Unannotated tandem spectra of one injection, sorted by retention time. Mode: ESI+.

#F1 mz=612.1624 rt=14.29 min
strong (>30%): 355.070 223.064 281.051 299.062
medium (5-30%): 225.043 285.010 297.082 207.032
weak (<5%): 266.998

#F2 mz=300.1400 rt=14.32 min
strong (>30%): 283.163 282.286 240.115
medium (5-30%): 254.293 99.085 202.059 230.937 272.125 245.006 200.051 222.274 259.197 115.151 236.099

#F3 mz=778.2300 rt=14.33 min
strong (>30%): 743.077 505.136
medium (5-30%): 503.047 371.147 447.174 431.081 760.600 281.019 357.126 741.962 373.192 504.043 355.138 445.053

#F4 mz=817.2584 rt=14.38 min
strong (>30%): 799.695 800.630 798.762 732.175 757.165
medium (5-30%): 759.282 681.177 772.729 773.611 765.473 667.249 580.365 789.380 758.168

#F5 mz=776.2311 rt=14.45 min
strong (>30%): 503.057 741.173 445.045 740.530 371.116 429.027 355.052 281.060
medium (5-30%): 519.141 297.116 691.244 739.206 298.890 341.057

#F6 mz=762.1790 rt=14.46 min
strong (>30%): 400.984 355.070 149.045 415.037 281.051 534.970
medium (5-30%): 223.064 418.995 221.084 489.055 299.062 475.003 285.009 460.950

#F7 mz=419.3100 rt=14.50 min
strong (>30%): 149.023
medium (5-30%): 419.311
weak (<5%): 197.079 123.042 137.057

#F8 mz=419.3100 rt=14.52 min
strong (>30%): 275.079 148.966 127.027
medium (5-30%): 293.139 85.104 401.339 363.261
weak (<5%): 361.268 331.284 359.193

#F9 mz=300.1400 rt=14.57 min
strong (>30%): 283.261 282.220
medium (5-30%): 265.295 259.322 254.218 240.050 128.141 211.163 258.162 283.952 187.119
weak (<5%): 242.124 229.062 225.965

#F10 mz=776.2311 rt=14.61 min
strong (>30%): 741.188 503.045 371.059 429.061 445.156 740.564 355.060 281.041
medium (5-30%): 691.184 519.121 341.125 758.626 223.027 297.042

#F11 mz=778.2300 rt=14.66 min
strong (>30%): 743.170 505.064
medium (5-30%): 693.115 742.289 431.190 447.035 504.039 373.121 445.024 429.208 281.045 503.102 371.149 372.059

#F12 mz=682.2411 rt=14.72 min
strong (>30%): 371.046 597.124 647.207 355.067 673.393 294.995 277.032 626.398 577.263 445.039 664.270 665.374 646.398
medium (5-30%): 624.599

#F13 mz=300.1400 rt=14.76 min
strong (>30%): 283.198 282.155
medium (5-30%): 265.177 240.105 126.109 164.899 257.144 207.183 214.974 123.010 259.090 283.995 200.221
weak (<5%): 266.201

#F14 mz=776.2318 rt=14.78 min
strong (>30%): 740.982 503.136 371.068 429.021 445.111 355.044
medium (5-30%): 281.010 691.110 519.034 297.025 758.784 739.514 757.677 389.036

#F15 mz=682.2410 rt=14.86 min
strong (>30%): 647.168 371.075 355.090 445.120 277.073
medium (5-30%): 626.373 295.254 646.356 207.078 673.326 225.046 577.196 664.448 663.688

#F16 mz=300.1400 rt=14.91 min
strong (>30%): 283.240 282.218 264.041 240.099
medium (5-30%): 153.108 258.178 203.115 138.023 146.167 155.099 139.953 222.094 237.187 205.099

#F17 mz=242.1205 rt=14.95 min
strong (>30%): 224.098 182.150 225.118 200.078
medium (5-30%): 183.190 139.026 80.980 95.102 186.227 213.054 154.013 166.176 214.222 155.996

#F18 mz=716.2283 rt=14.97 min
strong (>30%): 355.070 237.079 341.018 359.029
medium (5-30%): 281.051 285.010 429.089 299.062 223.064 266.999 149.045 225.043 221.084 371.101

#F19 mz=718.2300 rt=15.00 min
strong (>30%): 357.067 237.079 355.070 356.070 343.015 341.017 239.076 361.026
medium (5-30%): 281.051 238.080 285.009 359.029 342.018 299.061

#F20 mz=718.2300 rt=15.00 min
strong (>30%): 668.975 431.077 683.160 429.103 447.094 430.096
medium (5-30%): 445.099 357.063 373.093 371.075 446.137 355.069 653.002 356.073

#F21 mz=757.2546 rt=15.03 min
strong (>30%): 739.497 672.392 669.681
medium (5-30%): 622.117 747.392 529.127 655.535 329.091 721.826 697.443 647.598 607.203 738.193 455.028

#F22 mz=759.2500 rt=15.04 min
strong (>30%): 674.217 723.656 740.523 310.146 741.485 699.144 642.223 184.037 281.085 339.177 633.300 628.624 696.958 441.361

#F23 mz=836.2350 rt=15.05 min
strong (>30%): 354.963 503.004 428.967
medium (5-30%): 280.942 576.916 370.990 340.946 445.060 801.049 799.160 798.468 818.713
weak (<5%): 298.942 751.097

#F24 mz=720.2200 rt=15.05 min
strong (>30%): 670.878 430.985 432.964 685.125 431.980
medium (5-30%): 447.077 448.949 429.989 373.026 447.990 356.974 655.023 358.931 429.056

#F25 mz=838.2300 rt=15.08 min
strong (>30%): 355.030 357.107 356.039 431.082
medium (5-30%): 505.172 281.063 579.163 430.177 800.621 803.213 429.049 269.115 282.184 578.221

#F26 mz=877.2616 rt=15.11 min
strong (>30%): 859.553 791.948
medium (5-30%): 860.510 858.816 841.607 578.690 741.088 792.575 817.491 717.575 545.208 765.695 789.588 816.415

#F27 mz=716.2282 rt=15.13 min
strong (>30%): 355.070 237.079 341.017 359.028
medium (5-30%): 281.051 285.010 429.089 299.062 223.064 266.999 149.045 225.043 371.100 221.084

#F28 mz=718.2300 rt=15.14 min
strong (>30%): 431.060 669.104 683.187 430.084 447.080 429.058
medium (5-30%): 668.289 373.129 357.112 371.071 355.095 445.086 446.075 356.049

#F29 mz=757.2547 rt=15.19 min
strong (>30%): 739.567 738.632 672.084 697.364 672.781 696.340 698.312 671.481
medium (5-30%): 740.421 699.279 684.547 401.373 721.856 713.480

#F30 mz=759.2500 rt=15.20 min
strong (>30%): 740.814 741.927 504.075 183.993 503.444 701.256 429.123 695.796 711.458 698.415 739.567 282.020 699.492 655.248

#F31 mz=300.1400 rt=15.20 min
strong (>30%): 283.042 300.141 282.158
medium (5-30%): 209.070 258.183 240.029 168.003 205.082 212.045 223.093 249.128 268.044 214.205 243.175

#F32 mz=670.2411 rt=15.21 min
strong (>30%): 355.069 624.431 555.386
medium (5-30%): 357.144 283.263 328.832 281.051 285.012 221.179 626.608 627.737 216.806 538.536 469.764

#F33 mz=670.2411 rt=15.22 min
strong (>30%): 592.940 354.962
medium (5-30%): 371.077 445.006 576.906 652.490 584.972 653.462 555.319 429.088
weak (<5%): 651.765 624.489 590.928

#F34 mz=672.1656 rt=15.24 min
strong (>30%): 355.070 281.051 223.064 299.061
medium (5-30%): 285.010 341.019 225.043 359.028 415.038 266.999 460.951 149.045 344.976 326.965

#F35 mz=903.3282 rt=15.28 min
strong (>30%): 884.661 566.088 568.070 493.109 567.088 418.114 494.074 818.102 419.049 492.041 885.673 343.101 845.719 491.239

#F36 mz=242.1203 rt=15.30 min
strong (>30%): 224.082 182.068 225.100
medium (5-30%): 199.921 186.095 196.076 169.116 201.037 205.218 165.151 185.096 195.114 207.136 142.138

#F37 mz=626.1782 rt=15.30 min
strong (>30%): 371.163 328.833 223.063 281.050 369.085 355.070
medium (5-30%): 283.264 299.062 300.835 318.846 225.043 306.851 544.067 444.803

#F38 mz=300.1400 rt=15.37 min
strong (>30%): 283.204 282.242 240.019
medium (5-30%): 206.109 168.015 256.195 266.076 253.921 201.242 136.868 109.063 280.182 271.961 258.164

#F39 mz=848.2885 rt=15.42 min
strong (>30%): 763.138 741.201 429.208 830.061 813.144 788.091 281.032 797.229 503.223 830.870
medium (5-30%): 502.611 635.529 705.340 355.214

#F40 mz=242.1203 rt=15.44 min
strong (>30%): 224.012 181.998 225.207
medium (5-30%): 183.016 169.086 197.118 196.101 210.087 200.052 178.063 201.071 219.171 168.219 100.061

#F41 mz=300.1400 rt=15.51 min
strong (>30%): 283.184 282.139 258.116 240.043
medium (5-30%): 168.085 241.143 265.133 170.071 125.162 215.124 254.140 165.144 207.929 237.119

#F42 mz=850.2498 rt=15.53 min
strong (>30%): 355.070 341.018 285.010
medium (5-30%): 281.051 299.061 359.028 223.064 267.000 149.045 429.087 225.043
weak (<5%): 774.418 513.806 491.526

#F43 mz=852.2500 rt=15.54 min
strong (>30%): 817.149 355.011 357.006
medium (5-30%): 816.495 356.115 505.041 447.066 371.011 579.056 373.015 429.002 431.042 445.026 815.325

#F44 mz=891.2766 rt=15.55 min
strong (>30%): 806.115 873.555 755.110 874.713 872.668 771.295 806.844 689.640 814.386
medium (5-30%): 804.478 817.556 761.349 813.147 613.484

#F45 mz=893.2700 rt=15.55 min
strong (>30%): 875.493 541.122 539.357 680.430 535.283 807.781 835.183 883.868 697.017 777.466 445.345
medium (5-30%): 860.580 592.428 267.958

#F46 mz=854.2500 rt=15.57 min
strong (>30%): 819.256 818.575 357.026
medium (5-30%): 356.028 358.001 355.002 373.002 359.099 431.089 372.148 504.999 447.036 581.086 283.001

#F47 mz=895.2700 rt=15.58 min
strong (>30%): 835.619 810.178 541.105 877.468 876.245 735.379 758.862 595.306 506.208 557.370 267.113 355.179 431.379 450.174

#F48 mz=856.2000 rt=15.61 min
strong (>30%): 821.122 357.031 820.005

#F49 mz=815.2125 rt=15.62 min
strong (>30%): 355.075 796.596 797.599 284.940 730.314 678.726 445.093 742.483 757.075 755.797
medium (5-30%): 429.135 793.438 502.994 733.418

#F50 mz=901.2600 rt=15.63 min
strong (>30%): 883.702 816.415 815.274 691.644 771.480 445.188 643.771
medium (5-30%): 503.315 673.099 798.719 429.167 768.940 842.876 841.104

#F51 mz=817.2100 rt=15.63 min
strong (>30%): 782.172
medium (5-30%): 781.465 799.663 798.556 341.228 355.125
weak (<5%): 757.780 732.824 696.179 279.001 505.034 669.038 433.257 585.440

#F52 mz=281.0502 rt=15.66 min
strong (>30%): 263.188 207.215 267.050 205.131
medium (5-30%): 137.005 255.109 222.959 265.171 183.202 123.106 221.122 180.204 191.032 105.123

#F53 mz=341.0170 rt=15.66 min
strong (>30%): 324.942
medium (5-30%): 326.041

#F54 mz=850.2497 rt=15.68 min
strong (>30%): 355.070 341.018
medium (5-30%): 359.029 281.051 285.010 299.061 149.044 266.999 223.064 225.045 584.008 429.097 491.508 487.089

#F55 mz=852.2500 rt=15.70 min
strong (>30%): 817.121 355.061 357.090
medium (5-30%): 816.343 356.038 447.074 281.074 371.092 373.128 505.162 430.994 445.126 579.094 429.158

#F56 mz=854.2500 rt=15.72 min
strong (>30%): 819.086 357.122
medium (5-30%): 818.361 355.107 447.003 356.060 373.126 359.015 358.061 431.055 506.158 281.092 283.038 507.037

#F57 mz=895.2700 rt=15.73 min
strong (>30%): 542.135 802.284 810.633 306.319 355.141 673.112 569.320 647.541 638.842 850.956 224.017 661.650
medium (5-30%): 876.490 842.807

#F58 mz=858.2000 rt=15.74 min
strong (>30%): 858.211 857.243

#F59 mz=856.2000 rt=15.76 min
strong (>30%): 821.043 357.013 359.104
medium (5-30%): 358.084 449.163 356.059 433.128 432.035 507.089

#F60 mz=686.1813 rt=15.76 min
strong (>30%): 355.070 223.064 281.051 299.062
medium (5-30%): 285.010 225.043 341.018 429.089 266.999 359.029 207.032 297.082
weak (<5%): 371.101 149.045

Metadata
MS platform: LTQ Velos ETD
Run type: blank
Method: LC-MS/MS lipidomics positive mode
Project: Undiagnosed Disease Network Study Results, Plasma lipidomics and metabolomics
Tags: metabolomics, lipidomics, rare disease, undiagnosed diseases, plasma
